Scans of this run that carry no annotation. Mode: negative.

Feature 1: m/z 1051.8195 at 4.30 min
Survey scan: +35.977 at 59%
757.8727=100 855.8670=53
659.9126=34 352.9365=15
686.8167=15 953.8323=15
352.9497=10 354.9324=10
450.9125=10 452.9108=10
454.9196=10 490.8530=10
522.0024=10 523.9883=10
550.8765=10 561.9335=10
588.8078=10 588.8317=10
588.8453=10 758.8828=10
784.7909=10 784.8264=10

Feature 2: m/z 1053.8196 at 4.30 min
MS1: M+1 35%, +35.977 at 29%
759.8972=100 857.8536=75
855.8670=39 661.8958=37
757.8727=35 659.9053=35
760.7380=23 590.8315=19
688.7993=19 786.7879=19
561.9135=14 590.8519=14
662.7745=14 686.8057=14
760.8930=14 955.8123=14
156.9947=9 254.9763=9
452.9287=9 490.8592=9
561.9335=9 588.8112=9

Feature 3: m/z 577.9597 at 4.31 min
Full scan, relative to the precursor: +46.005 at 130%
186.9962=100 89.0262=35
156.9895=10 130.0856=8
228.0532=8 282.0875=8
59.0138=4 282.0662=4
284.1704=4 299.1311=4

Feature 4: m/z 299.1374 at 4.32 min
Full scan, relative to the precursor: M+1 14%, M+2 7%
130.0872=100

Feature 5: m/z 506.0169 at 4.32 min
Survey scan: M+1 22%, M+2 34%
130.0856=100 212.0887=26
228.0702=10 299.1384=9
141.0130=5

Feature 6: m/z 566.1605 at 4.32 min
299.1359=100 130.0856=91
156.9930=11 258.0820=11
158.9905=8 228.0638=8
157.9910=5 186.9962=5
272.0980=5 272.8564=5

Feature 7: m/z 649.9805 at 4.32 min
156.9912=100 299.1359=25
157.9963=22 258.0707=22
187.0039=17 130.0856=14
392.8690=14 59.0127=10
89.0275=10 158.9870=10
254.9740=10 159.9718=7
254.9561=7 256.9613=7
354.9456=7 393.8723=7
394.8741=7 60.0165=3
228.0574=3 255.9689=3
272.0980=3 272.8541=3

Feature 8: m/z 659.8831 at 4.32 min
228.0659=100 156.9912=95
463.9519=63 130.0920=34
294.9005=34 365.9738=34
258.0752=20 187.0039=14
299.1286=14 392.8746=14
59.0116=7 157.9875=7
257.9330=7 354.9323=7
356.0398=7 392.8941=7
464.9421=7

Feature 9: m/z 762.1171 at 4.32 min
299.1384=100 228.0659=56
130.0808=11 365.9684=11
495.0834=11 326.0371=7
326.0472=7 397.1166=7
465.9607=7 466.7982=7
468.1958=7 565.9142=7
156.9789=4 158.9870=4
229.0643=4 294.8957=4
300.1405=4 365.9926=4
368.8341=4 370.0792=4
392.8718=4 397.0886=4

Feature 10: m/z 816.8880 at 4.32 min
228.0638=100 299.1408=68
425.0202=59 156.9877=40
424.0127=40 157.9981=24
230.0586=24 254.9650=24
326.0371=24 327.0477=24
524.0012=24 130.0856=16
229.0601=16 352.9312=16
426.0202=16 451.9215=16
521.9927=16 522.9916=16
229.0495=8 327.0146=8
353.9377=8 392.8718=8

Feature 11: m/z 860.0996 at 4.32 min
299.1408=100 495.0803=96
228.0617=79 495.0991=78
566.1583=57 566.7770=43
130.0888=28 156.9982=28
229.0622=28 326.0371=28
397.1054=28 397.1166=28
424.0012=28 425.0289=28
468.1867=28 468.8010=28
565.9142=28 593.0433=28
593.0673=28 619.9011=28
661.9138=28 663.8964=28

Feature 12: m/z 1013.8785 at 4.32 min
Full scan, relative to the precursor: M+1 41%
621.9774=100 299.1359=77
523.9947=77 228.0596=62
566.1750=62 719.9326=62
757.8689=62 426.0115=46
495.0709=46 521.9799=46
619.9536=46 757.9114=46
326.0421=31 352.9497=31
397.1110=31 424.0012=31
426.8762=31 450.9154=31
452.9138=31 522.0153=31
524.8635=31 548.9061=31

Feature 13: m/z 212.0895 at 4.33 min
130.0920=100 59.0148=9

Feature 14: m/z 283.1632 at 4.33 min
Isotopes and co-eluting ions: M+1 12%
130.0872=100

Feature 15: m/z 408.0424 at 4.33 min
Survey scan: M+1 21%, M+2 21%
130.0888=100 212.0866=8
141.0130=6 59.0148=4
156.9912=4

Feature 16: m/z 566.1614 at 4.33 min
130.0856=100 299.1311=77
228.0659=5 212.0866=4
272.1049=4

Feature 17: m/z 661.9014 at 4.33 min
130.0872=100 299.1311=68
228.0680=27 300.1332=11
365.9792=11 463.9519=11
465.9365=11 132.9506=5
156.9947=5 186.9962=5
199.0099=5 270.8594=5
294.8909=5 300.1502=5
365.9630=5 368.8368=5
392.8746=5 394.8741=5
403.9218=5

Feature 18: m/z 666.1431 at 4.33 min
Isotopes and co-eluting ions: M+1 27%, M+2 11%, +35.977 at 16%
299.1335=100 130.0872=31
228.0659=31 301.1320=27
204.0204=12 229.0622=12
241.0368=12 410.0930=12
339.0016=8 410.0760=8
203.0762=4 229.0729=4
230.0500=4 300.1283=4
301.0589=4 326.0371=4
339.0275=4 367.9603=4
372.1147=4 399.1043=4

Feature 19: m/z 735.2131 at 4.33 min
299.1408=100 228.0659=21
130.0920=14 301.1296=10
300.1380=7 468.1745=7
468.1927=7 666.0486=7
156.9930=3 229.0665=3
246.0672=3 300.1210=3
301.1467=3 302.1473=3
368.8341=3 370.8229=3
370.8391=3 372.1147=3
397.0998=3 439.8959=3
441.8904=3 537.0048=3

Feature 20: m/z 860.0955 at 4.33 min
299.1384=100 566.1583=49
228.0596=46 495.0959=43
397.1110=23 664.1462=14
468.1745=11 130.0824=8
566.7770=8 593.0570=8
663.9144=8 664.1245=8
300.1332=6 326.0345=6
424.0098=6 465.9547=6
468.8010=6 496.0938=6
564.7750=6 565.9075=6

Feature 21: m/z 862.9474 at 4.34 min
299.1359=100 666.9846=49
228.0638=39 471.0398=39
569.0204=39 300.1453=29
496.0907=29 566.8037=29
568.7859=29 204.0204=19
229.0665=19 258.0752=19
300.1283=19 326.0371=19
397.0970=19 463.9459=19
468.8102=19 470.7928=19
495.0834=19 495.1053=19
497.9420=19 561.9268=19

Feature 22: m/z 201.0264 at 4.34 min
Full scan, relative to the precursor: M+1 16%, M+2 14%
59.0138=100 59.0106=67
89.0276=67 130.0889=67
88.0373=33

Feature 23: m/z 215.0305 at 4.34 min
59.0095=100 71.0092=100
71.0199=100 89.0223=100
130.0857=100 131.0893=100

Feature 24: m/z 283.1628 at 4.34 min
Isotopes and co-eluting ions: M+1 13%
130.0873=100 89.0249=8

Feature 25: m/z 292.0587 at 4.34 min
89.0249=100 130.0857=73
147.0449=43 164.0731=36
72.0073=8 43.0195=4
59.0127=4 103.0572=4

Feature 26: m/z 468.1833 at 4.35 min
130.0889=100 299.1338=13
131.0925=4 272.0960=4

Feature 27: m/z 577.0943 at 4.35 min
212.0889=100 130.0841=81
299.1314=52 283.1649=45
228.0619=27 59.0127=9
141.0132=9 201.0212=9

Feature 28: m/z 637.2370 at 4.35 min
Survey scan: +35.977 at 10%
299.1338=100 130.0857=77
300.1359=5 283.1508=3
298.2111=3 343.1722=3

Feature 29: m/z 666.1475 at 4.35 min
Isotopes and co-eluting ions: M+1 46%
299.1338=100 130.0857=30
228.0640=10 301.1299=10
230.0631=6 241.0327=4
300.1481=4 372.1259=4
410.0878=4

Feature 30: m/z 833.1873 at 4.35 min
299.1338=100 468.1811=13
130.0857=11 228.0598=11
566.1522=9 301.1446=7
300.1286=4 397.1142=4
495.0996=4 637.2196=4
637.2444=4 666.0421=4

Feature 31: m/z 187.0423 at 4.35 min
89.0263=100 43.0213=26
59.0138=9

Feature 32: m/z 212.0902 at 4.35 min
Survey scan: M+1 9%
130.0857=100 89.0263=7
59.0149=5

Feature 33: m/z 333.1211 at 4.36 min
164.0695=100 130.0889=84
147.0466=51 72.0073=10
103.0544=9

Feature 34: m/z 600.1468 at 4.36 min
130.0889=100 164.0731=62
299.1338=35 333.1212=35
203.0804=14 258.0778=14
431.2192=14 89.0223=7
142.0680=7 156.9843=7
159.0828=7 203.0924=7
204.0909=7 206.0104=7
228.0640=7 260.0725=7
262.0341=7 334.1094=7
430.2073=7

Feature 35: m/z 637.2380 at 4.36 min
299.1387=100 130.0857=40

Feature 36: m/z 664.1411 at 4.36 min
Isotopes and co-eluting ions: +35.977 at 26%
299.1363=100 130.0857=27
228.0662=6

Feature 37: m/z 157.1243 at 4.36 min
59.0148=100

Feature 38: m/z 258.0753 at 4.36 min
89.0248=100 130.0856=36
43.0203=7

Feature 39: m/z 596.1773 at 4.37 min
258.0730=100 89.0248=71
299.1359=37 130.0856=21
164.0711=7 187.0404=4
259.0762=4 259.0875=4
427.1346=4

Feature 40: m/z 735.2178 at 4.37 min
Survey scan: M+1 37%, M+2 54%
299.1384=100 130.0872=19
333.1235=12 228.0574=5
300.1405=4

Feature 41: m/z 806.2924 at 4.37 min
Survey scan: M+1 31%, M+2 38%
299.1384=100 468.1836=14
637.2402=6 130.0840=6

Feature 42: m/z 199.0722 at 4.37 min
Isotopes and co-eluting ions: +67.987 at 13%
89.0235=100 116.9292=100

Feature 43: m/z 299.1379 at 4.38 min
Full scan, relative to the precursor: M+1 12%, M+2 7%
130.0872=100

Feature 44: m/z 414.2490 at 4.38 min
130.0856=100 164.0711=52
131.0940=35 132.0933=35
283.1457=35 91.0273=17
132.0126=17 132.0836=17
155.0798=17 156.9842=17
217.0055=17 281.1325=17
283.1552=17

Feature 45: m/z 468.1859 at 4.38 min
130.0856=100 299.1384=12

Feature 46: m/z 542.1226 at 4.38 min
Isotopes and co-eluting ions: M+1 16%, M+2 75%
130.0856=100 299.1408=38
204.0164=14 300.1454=5
414.2466=5

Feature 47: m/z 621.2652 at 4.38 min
283.1575=100 130.0888=61
299.1359=30 204.0124=4
414.2466=4 591.2892=4

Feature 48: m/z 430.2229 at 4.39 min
430.2182=100 130.0855=47
414.2434=38 164.0692=7
414.2263=7 89.0235=4
119.0354=4 164.0746=4
191.0938=4 209.0992=4
228.0636=4 310.0927=4
415.2364=4 415.2507=4

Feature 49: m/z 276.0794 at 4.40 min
186.0424=100 114.0226=71
89.0208=44 71.0115=33
146.0818=33 147.0463=33
126.0230=22 156.0331=22
164.0674=22 71.0482=11
84.0156=11 85.0089=11
87.0118=11 88.0359=11
103.0585=11 113.0210=11
147.0548=11

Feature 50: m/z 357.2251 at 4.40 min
130.0967=100 172.1227=100
188.0409=100 84.0065=67
89.0261=67 155.0937=67
169.0926=67 186.0443=67
239.1946=67 315.1933=67
41.0130=33 58.0430=33
59.0105=33 114.0241=33
130.0791=33 135.9730=33
153.1017=33 156.0348=33
204.0785=33 283.1786=33

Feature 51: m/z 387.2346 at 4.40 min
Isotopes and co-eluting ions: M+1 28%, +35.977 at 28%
164.0728=100 88.0411=94
146.0852=50 218.0976=46
147.0480=20 119.0369=16
71.0103=12 130.0903=12
343.1977=12 59.0180=8
71.0529=8 130.1015=8
155.0972=8 166.0821=8
172.1264=8 254.1533=8
59.0094=4 73.0375=4
84.0130=4 89.0274=4
100.0425=4 101.0188=4

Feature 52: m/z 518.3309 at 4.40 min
357.2203=100 325.1976=35
172.1153=28 130.0887=21
337.1980=21 145.0324=14
172.1282=14 228.0636=14
307.0837=14 307.1847=14
169.0963=7 216.0460=7
217.0385=7 281.2006=7
283.1550=7 307.0690=7
318.1013=7 357.1805=7
369.2198=7 408.1346=7

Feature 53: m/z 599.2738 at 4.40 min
430.2182=100 357.2124=14
357.2363=14 431.2301=14
172.1246=9 89.0248=5
259.0715=5 283.1763=5
325.1875=5 428.8495=5
439.4566=5

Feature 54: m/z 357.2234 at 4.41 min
130.0855=100 130.0967=100
89.0222=50 172.1172=50
188.0448=50 239.1903=50
41.0139=25 59.0094=25
146.0479=25 155.0465=25
187.0346=25 198.1623=25
259.0580=25

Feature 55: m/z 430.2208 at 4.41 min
430.2271=100 130.0855=31
164.0674=7 59.0148=5
88.0372=5 188.0487=5
218.0977=5 73.0435=2
86.0212=2 146.0784=2
310.0903=2 344.1068=2
373.1507=2

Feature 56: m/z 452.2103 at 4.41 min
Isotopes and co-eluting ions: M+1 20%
130.0855=100 283.1598=50
430.2212=29 131.0859=6

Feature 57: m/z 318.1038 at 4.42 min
146.0513=100 187.0404=100
217.0510=80 157.0352=60
89.0261=40 165.0733=40
42.9991=20 71.0091=20
85.0063=20 92.9273=20
98.0220=20 102.0525=20
103.0514=20 115.0165=20
124.0340=20 146.0869=20
217.0365=20

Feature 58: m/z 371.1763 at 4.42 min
130.0871=100 100.0397=9
119.0308=7 218.0977=5
88.0372=4 101.0259=4
89.0235=4

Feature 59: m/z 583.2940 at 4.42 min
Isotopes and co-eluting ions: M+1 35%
414.2378=100 430.2066=59
217.0572=44 228.0722=44
142.0477=30 145.0308=30
187.0404=30 307.0937=30
318.0988=30 408.1347=30
85.0076=15 130.0775=15
157.0334=15 177.0520=15
243.0741=15 369.9466=15
430.1862=15

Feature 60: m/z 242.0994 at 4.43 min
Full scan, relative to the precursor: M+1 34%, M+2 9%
61.9875=100 89.0262=76
130.0872=20 43.0194=10
45.9925=5 74.0232=5
130.0985=5

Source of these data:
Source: Homo sapiens
Mass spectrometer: ABI Sciex 6600 TripleTOF
Genotype: circLARP2 knockout
Material: Cultured cells
Strain: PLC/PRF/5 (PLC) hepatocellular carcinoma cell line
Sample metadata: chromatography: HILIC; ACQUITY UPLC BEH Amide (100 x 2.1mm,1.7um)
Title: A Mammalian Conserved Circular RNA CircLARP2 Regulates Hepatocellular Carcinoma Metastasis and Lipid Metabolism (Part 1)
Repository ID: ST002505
